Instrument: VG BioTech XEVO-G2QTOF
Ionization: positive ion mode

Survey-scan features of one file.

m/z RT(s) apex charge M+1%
367.180 735 2.5e2 - -
136.022 735 2.2e2 - -
122.926 735 1.6e2 - -
254.163 735 1.6e2 - -
279.101 735 1.3e2 - -
114.090 735 1.3e2 - -
226.180 736 4.1e2 1 15
336.205 736 1.7e2 - -
136.019 736 1.5e2 - -
102.092 736 1.5e2 - -
338.343 737 3.2e2 - -
170.097 737 2.2e2 - -
369.205 737 1.5e2 - -
182.188 737 2.2e2 - -
507.212 737 2.1e2 - -
226.174 738 3.1e2 - -
363.145 738 2.0e2 - -
122.923 738 1.6e2 - -
349.168 738 2.7e2 - -
367.193 738 2.5e2 - -
527.229 738 2.4e2 - -
363.155 738 2.3e2 - -
229.139 738 1.7e2 - -
171.155 738 1.4e2 - -
607.297 740 1.2e2 - -
170.093 741 2.6e2 - -
275.125 741 2.2e2 - -
121.063 741 2.1e2 - -
428.998 741 1.5e2 - -
365.181 741 1.8e2 - -
149.023 741 1.7e2 - -
242.282 741 1.4e2 - -
367.185 742 3.3e2 - -
254.156 742 2.5e2 - -
365.160 742 2.4e2 - -
158.122 742 1.9e2 - -
337.209 742 1.8e2 - -
86.079 743 1.5e2 - -
363.135 743 1.2e2 - -
236.961 743 3.9e2 - -
354.399 743 3.3e2 - -
429.242 743 2.4e2 - -
281.251 743 1.3e2 - -
236.141 744 2.6e2 - -
526.229 744 2.5e2 - -
207.161 744 2.5e2 - -
391.278 744 1.7e2 - -
189.956 744 1.5e2 - -
233.084 744 1.5e2 - -
200.160 744 1.4e2 - -
413.179 744 1.3e2 - -
235.174 744 1.2e2 - -
121.063 745 1.8e2 - -
187.129 745 1.4e2 - -
347.191 745 1.3e2 - -
541.218 746 1.7e2 - -
366.385 746 1.5e2 - -
184.135 746 1.5e2 - -
229.143 746 1.4e2 - -
242.283 747 2.5e2 - -
251.188 749 2.3e2 - -
135.083 749 2.1e2 - -
526.221 750 2.2e2 - -
381.167 750 1.9e2 - -
370.408 750 1.6e2 - -
809.545 750 1.3e2 - -
182.188 750 2.0e2 - -
705.139 750 1.8e2 - -
189.961 750 1.7e2 - -
351.196 751 3.4e2 - -
537.165 751 3.2e2 - -
353.209 751 2.7e2 - -
233.078 751 2.5e2 - -
187.124 751 1.6e2 - -
246.120 751 1.5e2 - -
135.075 751 1.4e2 - -
140.106 751 1.4e2 - -
340.361 751 1.5e2 - -
116.107 751 1.5e2 - -
677.460 751 1.2e2 - -
363.161 752 3.0e2 - -
275.126 752 1.9e2 - -
321.139 752 1.6e2 - -
507.213 752 1.6e2 - -
122.926 752 1.5e2 - -
367.184 753 3.0e2 - -
365.163 753 2.1e2 - -
338.342 753 1.5e2 - -
290.144 753 1.4e2 - -
231.099 753 3.7e2 - -
853.573 753 1.2e2 - -
200.164 754 3.2e2 - -
235.178 754 3.0e2 - -
254.160 754 2.5e2 - -
273.166 754 2.2e2 - -
391.282 754 1.7e2 - -
189.959 754 1.4e2 - -
277.102 754 1.3e2 - -
191.960 755 1.4e2 - -
198.149 755 1.4e2 - -
139.911 755 1.3e2 - -
527.222 755 1.3e2 - -
240.161 756 3.7e2 - -
765.512 756 1.5e2 - -
100.075 756 1.4e2 - -
809.533 756 1.4e2 - -
441.264 756 1.4e2 - -
103.954 757 1.4e2 - -
171.149 758 2.9e2 - -
142.096 758 1.8e2 - -
367.190 758 3.7e2 - -
182.191 758 2.4e2 - -
139.915 758 2.2e2 - -
135.080 759 3.1e2 - -
111.091 759 2.4e2 - -
122.922 759 1.6e2 - -
202.179 759 3.9e2 - -
335.201 759 3.4e2 - -
254.156 759 3.2e2 - -
184.132 759 2.4e2 - -
129.111 759 1.7e2 - -
353.214 759 1.5e2 - -
347.180 759 1.2e2 - -
236.142 760 3.0e2 - -
363.147 760 2.1e2 - -
353.201 760 1.8e2 - -
381.175 760 1.8e2 - -
124.088 761 2.7e2 - -
202.183 762 3.6e2 - -
279.094 762 1.7e2 - -
351.194 763 3.5e2 - -
365.165 763 3.2e2 - -
159.120 763 1.7e2 - -
170.096 764 3.1e2 - -
765.531 764 1.4e2 - -
171.146 765 3.1e2 - -
526.232 765 2.6e2 - -
121.065 766 3.2e2 - -
229.151 766 1.5e2 - -
353.085 767 3.9e2 - -
313.910 767 3.0e2 - -
497.239 767 2.7e2 - -
449.111 767 2.7e2 - -
336.924 767 1.9e2 - -
118.086 767 1.6e2 - -
176.952 768 3.9e2 - -
125.971 768 2.8e2 - -
153.959 768 2.4e2 - -
211.000 768 2.0e2 - -
231.970 768 1.8e2 - -
98.960 768 1.2e2 - -
99.511 770 4.0e2 - -
302.899 770 3.4e2 - -
117.959 770 3.3e2 - -
102.033 770 2.1e2 - -
169.084 770 2.9e2 - -
108.962 770 1.9e2 - -
181.983 771 2.5e2 - -
258.911 771 2.5e2 - -
190.981 771 1.4e2 - -
137.964 772 3.5e2 - -
125.965 772 2.1e2 - -
110.521 772 2.0e2 - -
102.013 773 2.9e2 - -
150.989 773 1.4e2 - -
153.011 773 1.4e2 - -
109.023 774 1.3e2 - -
257.911 774 1.3e2 - -
243.883 774 1.7e2 - -
256.922 774 1.7e2 - -
243.888 774 2.7e2 - -
202.953 774 2.1e2 - -
156.986 774 1.6e2 - -
169.089 774 1.6e2 - -
229.933 775 2.9e2 - -
161.980 775 2.1e2 - -
158.985 775 1.2e2 - -
255.915 775 2.1e2 - -
250.916 775 1.5e2 - -
249.910 775 2.8e2 - -
149.931 775 2.6e2 - -
199.978 775 2.0e2 - -
341.811 775 1.8e2 - -
413.735 775 1.4e2 - -
160.983 775 2.7e2 2 28
354.847 775 2.7e2 - -
190.959 775 2.0e2 - -
213.889 775 1.3e2 - -
149.990 776 3.1e2 - -
353.834 776 2.8e2 - -
313.817 776 2.1e2 - -
257.925 776 2.0e2 - -
167.976 776 1.3e2 - -
286.884 776 1.2e2 - -
355.846 776 1.5e2 - -
257.915 776 1.4e2 - -
258.889 776 2.7e2 - -
147.930 776 2.5e2 - -
102.013 777 3.4e2 - -
256.921 777 1.8e2 - -
140.951 777 2.6e2 - -
112.518 777 2.5e2 - -
132.530 777 1.3e2 - -
144.982 777 3.9e2 - -
111.520 777 3.5e2 - -
191.478 777 1.4e2 - -
214.893 777 1.3e2 - -
124.956 777 1.3e2 - -
90.503 778 2.7e2 - -
113.016 778 2.7e2 - -
98.513 778 1.6e2 - -
170.965 778 2.3e2 - -
170.467 778 1.3e2 - -
102.009 778 1.3e2 - -
109.021 779 1.9e2 - -
153.010 779 1.4e2 - -
99.511 779 1.3e2 - -
149.959 779 1.2e2 - -
137.988 779 2.1e2 - -
180.990 779 1.9e2 - -
140.989 779 1.8e2 - -
137.962 779 1.6e2 - -
181.977 781 3.4e2 - -
159.964 781 3.0e2 - -
141.984 781 2.3e2 - -
115.962 781 1.8e2 - -
242.988 781 1.6e2 - -
144.986 781 1.5e2 - -
182.958 782 3.5e2 - -
98.511 782 3.3e2 - -
90.507 782 3.1e2 - -
242.983 782 2.6e2 - -
193.935 783 1.9e2 - -
156.995 783 1.4e2 - -
183.986 783 3.4e2 - -
111.984 784 2.3e2 - -
167.996 784 1.8e2 - -
193.930 784 1.8e2 - -
155.976 784 1.3e2 - -
200.995 785 1.7e2 - -
149.450 785 1.5e2 - -
111.966 785 1.3e2 - -
199.987 785 4.1e2 - -
149.929 785 1.4e2 - -
147.972 785 1.4e2 - -
158.994 785 1.4e2 - -
141.981 786 1.9e2 - -
179.992 787 2.0e2 - -
149.990 787 1.8e2 - -
200.977 787 1.3e2 - -
108.960 787 1.3e2 - -
186.980 787 3.7e2 1 22
172.956 787 2.4e2 - -
137.961 787 1.5e2 - -
138.481 787 1.4e2 - -
287.889 787 1.3e2 - -
199.984 789 2.4e2 - -
184.959 789 1.5e2 - -
258.891 789 1.5e2 - -
111.969 789 1.4e2 - -
178.991 790 1.8e2 - -
180.989 790 1.6e2 - -
161.461 791 1.5e2 - -
111.981 791 1.4e2 - -
210.934 791 1.4e2 - -
140.951 792 1.7e2 - -
258.887 792 3.1e2 - -
195.995 792 1.8e2 - -
98.509 792 1.8e2 - -
102.010 792 1.5e2 - -
110.517 792 1.2e2 - -
154.988 793 4.1e2 - -
165.984 793 1.6e2 - -
186.983 793 1.6e2 - -
125.963 793 1.2e2 - -
114.970 793 2.4e2 - -
147.931 794 1.3e2 - -
137.967 794 1.6e2 - -
131.930 794 1.4e2 - -
287.890 794 1.2e2 - -
154.994 795 3.2e2 - -
241.884 795 2.3e2 - -
140.998 795 1.4e2 - -
149.987 795 1.3e2 - -
180.987 798 1.9e2 - -
156.964 798 3.5e2 - -
128.971 798 1.8e2 - -
140.961 798 1.4e2 - -
142.962 799 3.7e2 - -
112.952 799 1.6e2 - -
236.935 800 1.4e2 - -
144.982 800 1.3e2 - -
184.963 801 1.4e2 - -
156.968 801 3.3e2 - -
186.984 801 2.3e2 - -
112.956 801 1.6e2 - -
147.936 801 1.2e2 - -
117.932 802 2.5e2 - -
199.991 802 1.7e2 - -
183.991 803 1.5e2 - -
184.957 803 1.4e2 - -
186.979 803 1.5e2 - -
246.862 803 1.4e2 - -
131.966 804 1.8e2 - -
96.960 806 4.1e2 - -
102.013 806 2.0e2 - -
114.973 806 1.2e2 - -
258.881 807 2.6e2 - -
140.997 807 2.2e2 - -
145.957 807 1.8e2 - -
199.985 807 1.4e2 - -
117.935 808 3.2e2 - -
145.928 808 2.5e2 - -
169.978 808 2.5e2 1 21
241.885 808 1.7e2 - -
171.998 808 1.4e2 - -
126.971 808 1.3e2 - -
187.960 809 2.0e2 - -
154.970 809 2.0e2 - -
183.986 809 1.6e2 - -
172.977 809 1.3e2 - -
172.956 809 1.2e2 - -
171.146 810 1.7e2 - -
258.889 810 2.5e2 - -
130.004 811 1.9e2 - -
258.884 811 1.6e2 - -
114.972 811 1.3e2 - -
140.995 811 1.9e2 - -
199.990 811 1.2e2 - -
169.973 811 1.7e2 - -
184.960 811 1.4e2 - -
145.953 812 3.1e2 - -
137.963 812 1.2e2 - -
145.931 812 2.4e2 - -
136.952 812 1.2e2 - -
161.970 813 2.2e2 - -
107.953 815 1.5e2 - -
154.989 816 2.1e2 - -
169.967 816 1.3e2 - -
149.928 816 1.4e2 - -
107.950 816 2.7e2 - -
263.866 816 1.5e2 - -
258.882 817 2.1e2 1 27
111.969 817 1.5e2 - -
163.964 817 1.2e2 - -
275.885 817 1.3e2 - -
114.965 817 1.3e2 - -
258.885 818 1.4e2 - -
149.931 818 1.2e2 - -
130.007 818 2.1e2 - -
131.929 818 1.3e2 - -
164.946 819 1.9e2 - -
159.964 819 3.2e2 - -
96.961 820 2.4e2 - -
186.980 820 1.8e2 - -
193.929 820 1.7e2 - -
136.950 820 3.4e2 - -
154.967 820 2.4e2 - -
100.932 820 2.1e2 - -
156.966 820 2.1e2 - -
154.993 820 1.2e2 - -
145.929 821 2.9e2 - -
145.953 823 2.5e2 - -
146.941 823 2.4e2 - -
140.993 823 1.6e2 - -
186.982 823 1.5e2 - -
161.966 823 1.8e2 - -
164.947 824 2.0e2 - -
140.997 824 1.6e2 - -
183.987 824 1.5e2 - -
182.961 824 2.7e2 - -
263.866 824 1.3e2 - -
145.935 825 1.4e2 - -
235.869 826 2.0e2 - -
117.934 827 3.2e2 - -
169.968 827 1.4e2 - -
136.954 827 2.6e2 - -
161.971 827 2.0e2 - -
154.988 828 1.5e2 - -
172.977 829 1.4e2 - -
97.970 829 3.9e2 - -
158.007 829 2.7e2 - -
117.932 829 2.0e2 - -
187.964 830 1.4e2 - -
145.954 830 2.5e2 - -
145.930 830 2.4e2 - -
100.931 830 1.6e2 - -
114.969 830 1.3e2 - -
116.947 832 2.2e2 - -
157.975 832 1.2e2 - -
258.885 833 1.9e2 - -
184.987 833 3.2e2 - -
235.869 833 1.4e2 - -
102.012 834 1.3e2 - -
131.967 834 1.8e2 - -
143.961 834 3.0e2 - -
154.988 834 1.9e2 - -
184.980 835 1.6e2 - -
182.963 835 1.4e2 - -
136.950 836 3.2e2 - -
